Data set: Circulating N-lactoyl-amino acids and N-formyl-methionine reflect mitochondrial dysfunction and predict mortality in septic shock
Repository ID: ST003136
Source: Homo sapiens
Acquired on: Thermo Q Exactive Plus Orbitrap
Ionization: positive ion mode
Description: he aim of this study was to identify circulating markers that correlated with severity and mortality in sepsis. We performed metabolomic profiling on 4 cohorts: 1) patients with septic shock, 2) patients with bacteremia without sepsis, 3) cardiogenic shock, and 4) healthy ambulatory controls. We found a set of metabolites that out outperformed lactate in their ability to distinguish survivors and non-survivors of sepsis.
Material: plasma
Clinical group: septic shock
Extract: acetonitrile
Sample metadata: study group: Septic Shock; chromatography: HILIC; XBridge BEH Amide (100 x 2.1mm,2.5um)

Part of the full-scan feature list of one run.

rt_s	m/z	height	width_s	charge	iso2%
229	252.125	2.1e5	7	-	-
229	150.113	2.1e5	5	-	-
229	180.102	1.4e5	8	-	-
229	426.042	1.4e5	5	-	-
229	142.098	9.5e4	7	-	-
229	98.071	8.6e4	39	-	-
229	285.123	6.5e4	26	-	-
229	393.223	6.2e4	10	-	-
229	198.051	6.2e4	10	-	-
229	375.763	5.2e4	15	-	-
229	277.209	5.0e4	9	-	-
230	266.139	8.0e5	6	1	-
230	275.160	6.9e5	6	1	-
230	244.066	6.3e5	6	-	-
230	100.022	5.1e5	7	-	-
230	100.112	3.7e5	20	-	-
230	257.150	3.5e5	6	-	-
230	534.107	2.9e5	6	1	25
230	299.139	2.5e5	15	1	-
230	264.054	1.6e5	5	-	-
230	248.078	1.5e5	7	-	-
230	251.075	1.4e5	9	-	-
230	301.118	1.3e5	15	-	-
230	538.149	1.3e5	9	-	-
230	413.070	1.2e5	12	-	-
230	243.069	1.2e5	7	-	-
230	374.108	1.0e5	7	-	-
230	347.222	9.4e4	5	-	-
230	270.135	8.6e4	5	-	-
230	221.092	7.5e4	7	-	-
230	255.144	6.6e4	7	-	-
230	240.160	6.5e4	9	-	-
230	227.039	5.8e4	6	-	-
230	364.142	5.3e4	11	-	-
230	105.001	4.7e4	6	-	-
231	201.033	5.5e5	6	-	-
231	269.138	4.9e5	5	-	-
231	112.039	4.2e5	5	-	-
231	274.119	2.4e5	5	-	-
231	337.143	2.2e5	11	1	-
231	231.134	1.1e5	6	-	-
231	502.101	1.0e5	5	-	-
231	256.821	7.7e4	14	-	-
231	206.118	6.7e4	9	-	-
231	458.148	6.6e4	8	-	-
231	180.087	5.2e4	9	-	-
233	162.055	6.9e5	6	-	-
233	298.115	2.9e5	5	-	-
233	269.088	2.3e5	6	-	-
233	528.317	2.0e5	6	-	-
233	166.072	1.7e5	6	-	-
233	118.065	1.6e5	6	-	-
233	143.107	1.6e5	5	-	-
233	178.053	1.5e5	12	-	-
233	89.035	1.4e5	11	-	-
233	156.077	1.4e5	10	-	-
233	530.333	1.2e5	7	-	-
233	309.133	1.1e5	5	-	-
233	477.285	9.7e4	5	-	-
233	299.237	9.6e4	10	-	-
233	209.117	8.9e4	9	-	-
233	408.180	8.8e4	11	-	-
233	191.107	8.6e4	5	-	-
233	179.037	8.3e4	4	-	-
233	270.170	8.2e4	5	-	-
233	346.064	8.0e4	5	-	-
233	173.129	6.7e4	8	-	-
233	170.081	6.3e4	17	-	-
233	312.156	5.6e4	12	-	-
233	220.118	5.6e4	5	-	-
233	222.076	5.5e4	5	-	-
233	314.779	4.6e4	13	-	-
234	148.097	1.0e6	5	-	-
234	80.948	8.0e5	15	-	-
234	245.096	6.0e5	6	1	-
234	104.071	3.0e5	17	-	-
234	82.945	2.8e5	15	-	-
234	549.227	2.6e5	5	-	-
234	535.288	2.3e5	5	-	-
234	263.139	2.3e5	6	1	-
234	96.922	1.9e5	14	-	-
234	134.060	1.9e5	7	-	-
234	510.306	1.5e5	5	-	-
234	430.316	1.4e5	5	-	-
234	162.058	1.4e5	6	-	-
234	206.150	1.3e5	4	-	-
234	549.267	1.3e5	6	-	-
234	203.092	1.2e5	5	-	-
234	188.092	1.2e5	10	-	-
234	183.077	1.1e5	12	-	-
234	198.862	1.0e5	14	-	-
234	173.104	9.7e4	8	-	-
234	275.106	9.5e4	20	-	-
234	249.021	9.5e4	6	-	-
234	138.907	9.2e4	11	-	-
234	297.142	8.3e4	6	-	-
234	239.048	8.1e4	14	-	-
234	343.006	8.0e4	8	-	-
234	345.003	8.0e4	8	-	-
234	145.032	7.8e4	5	-	-
